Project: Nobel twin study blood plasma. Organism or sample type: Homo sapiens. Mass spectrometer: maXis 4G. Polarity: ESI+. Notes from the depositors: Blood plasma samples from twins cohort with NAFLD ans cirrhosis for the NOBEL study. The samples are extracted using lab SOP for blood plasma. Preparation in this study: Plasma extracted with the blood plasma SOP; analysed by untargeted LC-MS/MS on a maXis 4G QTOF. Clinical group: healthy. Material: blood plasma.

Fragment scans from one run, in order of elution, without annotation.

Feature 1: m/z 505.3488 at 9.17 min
124.9949 (7)  141.1286 (8)  163.1485 (10)  184.0739 (21)  195.1059 (7)  236.1726 (7)  283.1866 (30)  284.1898 (16)  333.2394 (7)  335.2087 (8)  345.2355 (10)  405.2086 (7)  442.3306 (9)  445.7293 (9)  486.2293 (10)  491.3875 (10)  503.3280 (16)  505.3557 (100)

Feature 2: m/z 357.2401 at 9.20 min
82.0267 (3)  97.0992 (2)  104.0607 (2)  117.0672 (2)  145.0994 (2)  151.1531 (2)  161.1323 (2)  168.0468 (3)  174.0829 (2)  184.0737 (3)  195.0650 (2)  228.1377 (2)  317.2534 (2)  319.2586 (2)  332.2939 (2)  355.2402 (2)  355.2880 (3)  357.2413 (100)

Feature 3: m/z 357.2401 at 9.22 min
78.9912 (2)  81.0718 (3)  93.0682 (4)  128.0624 (2)  135.1177 (2)  166.1329 (2)  176.1484 (3)  182.0118 (2)  184.1198 (2)  190.1676 (2)  201.1662 (3)  206.1223 (2)  213.0811 (2)  232.1506 (2)  298.2525 (2)  326.2520 (4)  355.2873 (6)  357.2411 (100)

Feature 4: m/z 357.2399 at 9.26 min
79.0203 (4)  81.0662 (6)  83.0850 (5)  97.0670 (5)  99.1167 (5)  117.0747 (7)  129.0635 (5)  133.0639 (5)  162.1064 (5)  172.0349 (4)  267.2084 (5)  271.1034 (5)  297.8915 (7)  312.2981 (4)  339.1988 (6)  339.2296 (5)  354.7953 (6)  357.2415 (100)

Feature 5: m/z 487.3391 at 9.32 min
124.9712 (8)  165.0531 (8)  184.0731 (32)  205.1743 (8)  277.2188 (10)  285.1903 (9)  291.2351 (9)  305.2436 (9)  413.3394 (13)  449.3589 (16)  450.3661 (14)  467.3236 (11)  467.3677 (21)  468.3740 (12)  471.3472 (12)  478.3224 (12)  485.3217 (32)  487.3362 (100)

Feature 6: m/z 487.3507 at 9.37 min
110.0114 (3)  110.1030 (5)  145.1627 (3)  159.0836 (4)  167.0370 (3)  183.0307 (3)  184.0740 (3)  223.1698 (6)  321.2363 (3)  343.2478 (3)  371.2675 (6)  422.3843 (3)  431.3472 (3)  453.3498 (5)  466.3498 (3)  467.3777 (6)  485.3281 (17)  487.3579 (100)

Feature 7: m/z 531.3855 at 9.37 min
113.0604 (3)  117.0716 (3)  137.1352 (2)  155.1416 (2)  172.1170 (3)  177.1635 (2)  184.0765 (3)  204.0194 (2)  227.1220 (3)  263.2394 (4)  300.1626 (2)  392.1849 (2)  394.0995 (2)  486.3835 (3)  515.4342 (3)  529.3626 (3)  529.5191 (3)  531.3857 (100)

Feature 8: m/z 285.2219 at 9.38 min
87.0801 (9)  101.0951 (9)  113.0592 (18)  121.1033 (20)  129.0705 (20)  172.1170 (12)  183.1164 (20)  185.1345 (19)  203.0490 (9)  204.1801 (10)  215.1580 (9)  225.2162 (9)  261.0231 (11)  267.2242 (13)  269.2365 (9)  278.1127 (9)  281.9028 (9)  285.2225 (100)

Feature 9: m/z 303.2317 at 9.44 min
85.0648 (23)  95.0873 (17)  107.0845 (28)  131.0571 (21)  131.0815 (31)  135.0805 (21)  135.1211 (40)  157.1018 (34)  167.1104 (16)  168.0952 (17)  173.1363 (26)  189.1663 (40)  191.1622 (17)  193.0977 (17)  231.9177 (20)  267.2083 (23)  285.2219 (22)  303.2338 (100)

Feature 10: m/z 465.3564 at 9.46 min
86.0955 (22)  201.1231 (26)  219.1777 (21)  279.2334 (20)  291.2313 (19)  317.2423 (21)  331.2621 (30)  401.3453 (22)  405.3380 (37)  413.3398 (21)  415.3608 (35)  429.3309 (61)  430.3346 (36)  433.3692 (20)  447.3458 (100)  449.3619 (28)  463.3368 (77)  465.3582 (19)

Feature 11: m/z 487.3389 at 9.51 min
83.0866 (3)  138.0898 (2)  184.0734 (5)  205.1159 (2)  211.0925 (4)  245.2231 (2)  263.2360 (2)  277.2130 (4)  299.2518 (2)  431.3535 (5)  449.3615 (3)  467.3773 (6)  468.3678 (2)  471.3437 (2)  484.3708 (3)  485.1979 (2)  485.3233 (15)  487.3393 (100)

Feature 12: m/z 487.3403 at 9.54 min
81.0697 (7)  83.0846 (5)  180.9542 (5)  263.0454 (7)  277.2235 (7)  281.2458 (5)  299.2627 (5)  319.1083 (11)  319.1925 (6)  375.1700 (11)  376.1671 (7)  403.3694 (4)  405.3792 (4)  431.2380 (6)  449.3645 (5)  485.1128 (5)  485.3243 (7)  487.3427 (100)

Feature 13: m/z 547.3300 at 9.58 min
165.0700 (5)  184.0744 (8)  263.0458 (57)  264.0506 (17)  319.1067 (46)  320.1114 (10)  375.1710 (93)  376.1735 (25)  377.1812 (3)  431.2350 (47)  432.2387 (15)  487.2979 (100)  488.2998 (30)  489.3046 (8)  505.3238 (3)  509.2830 (14)  545.3264 (3)  545.3685 (3)

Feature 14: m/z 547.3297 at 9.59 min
104.1067 (3)  165.0658 (3)  183.0816 (3)  184.0712 (6)  263.0466 (64)  264.0479 (8)  319.1101 (46)  320.1143 (7)  375.1724 (100)  376.1753 (30)  393.1877 (4)  431.2355 (33)  432.2419 (10)  433.2327 (3)  487.2979 (98)  488.3010 (31)  489.2986 (9)  509.2771 (7)

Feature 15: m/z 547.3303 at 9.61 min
104.1062 (7)  124.9992 (3)  184.0716 (14)  263.0461 (51)  264.0496 (6)  319.1095 (49)  320.1135 (10)  321.1180 (4)  375.1718 (76)  376.1748 (21)  377.1735 (4)  431.2361 (35)  432.2368 (14)  487.2977 (100)  488.3011 (34)  489.3126 (5)  509.2778 (8)  545.3767 (2)

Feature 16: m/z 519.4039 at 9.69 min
109.1019 (16)  145.1024 (9)  159.1187 (10)  184.0711 (31)  203.1846 (9)  369.2760 (10)  371.2938 (19)  405.3006 (23)  407.3163 (10)  465.3661 (11)  466.3742 (12)  483.3839 (23)  484.3862 (19)  501.3948 (100)  502.3952 (25)  503.3821 (12)  517.3830 (14)  519.4056 (9)

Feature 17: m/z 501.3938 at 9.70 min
86.0979 (9)  95.0869 (22)  173.1019 (8)  187.1513 (9)  231.2101 (8)  263.1643 (8)  273.1786 (8)  279.2318 (8)  303.2334 (9)  319.1112 (13)  375.1748 (13)  443.2644 (9)  466.3703 (11)  483.3771 (13)  484.3834 (8)  487.2981 (14)  499.2492 (8)  501.3945 (100)

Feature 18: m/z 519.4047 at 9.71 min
131.0881 (29)  184.0724 (53)  229.2060 (30)  277.2164 (68)  371.2977 (100)  405.3002 (36)  406.2961 (24)  465.3751 (29)  483.3781 (80)  484.3881 (49)  485.3912 (47)  487.3859 (26)  499.3882 (26)  501.3873 (100)  502.3958 (68)  503.4069 (36)  517.3931 (30)  519.4045 (28)

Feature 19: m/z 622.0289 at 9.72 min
104.1057 (7)  124.9984 (6)  184.0750 (35)  243.9384 (7)  247.9341 (13)  274.9290 (10)  308.2657 (6)  380.2699 (8)  393.9707 (5)  413.9783 (9)  475.9898 (5)  478.0032 (6)  505.2912 (5)  539.9886 (7)  547.4216 (5)  619.4107 (8)  619.4560 (9)  622.0295 (100)

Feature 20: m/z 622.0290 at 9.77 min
184.0735 (25)  191.0503 (4)  227.9220 (4)  229.9182 (4)  243.9385 (5)  251.0234 (4)  289.9436 (4)  371.2702 (6)  380.2220 (5)  380.7687 (5)  477.9893 (5)  509.3039 (5)  540.0049 (11)  541.0120 (4)  562.3833 (4)  619.2816 (5)  619.3282 (4)  622.0284 (100)

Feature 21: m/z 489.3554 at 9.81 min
145.1006 (3)  184.0706 (4)  229.2027 (2)  263.0473 (16)  319.1080 (11)  320.1059 (4)  343.2628 (3)  375.1707 (22)  376.1779 (3)  409.3711 (2)  431.2356 (19)  457.3603 (2)  471.3413 (2)  473.3569 (4)  475.3850 (2)  487.2984 (12)  487.3392 (14)  489.3557 (100)

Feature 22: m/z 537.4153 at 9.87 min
163.1134 (30)  184.0739 (67)  279.2331 (36)  289.2213 (46)  293.2490 (30)  327.1988 (34)  345.2775 (47)  389.3419 (53)  465.3698 (36)  497.3155 (33)  501.3943 (94)  502.3932 (60)  503.4055 (43)  517.3826 (31)  519.4070 (52)  534.3766 (32)  535.3647 (35)  535.3973 (100)

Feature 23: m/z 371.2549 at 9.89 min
75.0260 (7)  86.0936 (9)  91.0557 (7)  109.0984 (8)  115.0563 (6)  122.9716 (6)  125.0946 (5)  135.0800 (8)  135.1187 (5)  167.0831 (6)  170.1084 (5)  194.0280 (5)  195.0973 (5)  210.0846 (8)  309.7060 (5)  331.2971 (12)  342.9096 (6)  371.2562 (100)

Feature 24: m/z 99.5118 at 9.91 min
78.9994 (26)  87.0043 (19)  88.0050 (70)  89.0031 (39)  97.0094 (100)

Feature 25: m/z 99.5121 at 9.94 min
78.9984 (48)  83.9965 (17)  87.0039 (15)  88.0044 (24)  97.0087 (100)

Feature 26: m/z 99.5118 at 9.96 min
79.0048 (14)  79.9987 (23)  83.0856 (13)  88.0045 (16)  89.0025 (14)  96.0123 (15)  97.0085 (100)  97.0702 (7)  98.0062 (14)

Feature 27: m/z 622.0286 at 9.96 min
119.0826 (3)  184.0716 (40)  185.0707 (6)  212.9117 (4)  247.9337 (3)  262.9428 (6)  279.1345 (3)  287.9534 (4)  290.9199 (6)  349.9634 (4)  415.9647 (3)  418.3590 (5)  457.9898 (4)  477.9794 (4)  540.0046 (11)  541.0335 (3)  619.3912 (5)  622.0297 (100)

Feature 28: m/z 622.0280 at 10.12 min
184.0718 (20)  219.0399 (4)  225.9292 (5)  227.9233 (6)  228.9089 (11)  233.2311 (4)  289.9357 (4)  291.9292 (4)  331.9598 (4)  337.2202 (4)  413.9803 (8)  506.3603 (8)  540.0045 (6)  541.0094 (4)  558.0154 (5)  619.4391 (6)  620.4445 (5)  622.0320 (100)

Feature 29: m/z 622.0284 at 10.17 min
105.0700 (5)  152.9767 (5)  184.0714 (17)  219.1169 (6)  229.9174 (10)  269.9361 (11)  287.9429 (6)  323.0915 (5)  331.9462 (6)  337.1620 (6)  353.9580 (5)  465.7397 (5)  477.9872 (9)  540.0099 (9)  579.3222 (7)  619.4133 (6)  619.4586 (6)  622.0275 (100)

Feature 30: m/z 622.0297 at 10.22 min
107.0834 (5)  171.1164 (4)  211.0248 (4)  226.9135 (5)  227.9283 (10)  232.9268 (6)  243.9398 (9)  245.9308 (5)  248.9194 (5)  269.9322 (5)  288.9321 (6)  289.9365 (5)  411.9826 (6)  413.9777 (5)  475.9923 (6)  540.0060 (10)  619.4277 (6)  622.0289 (100)
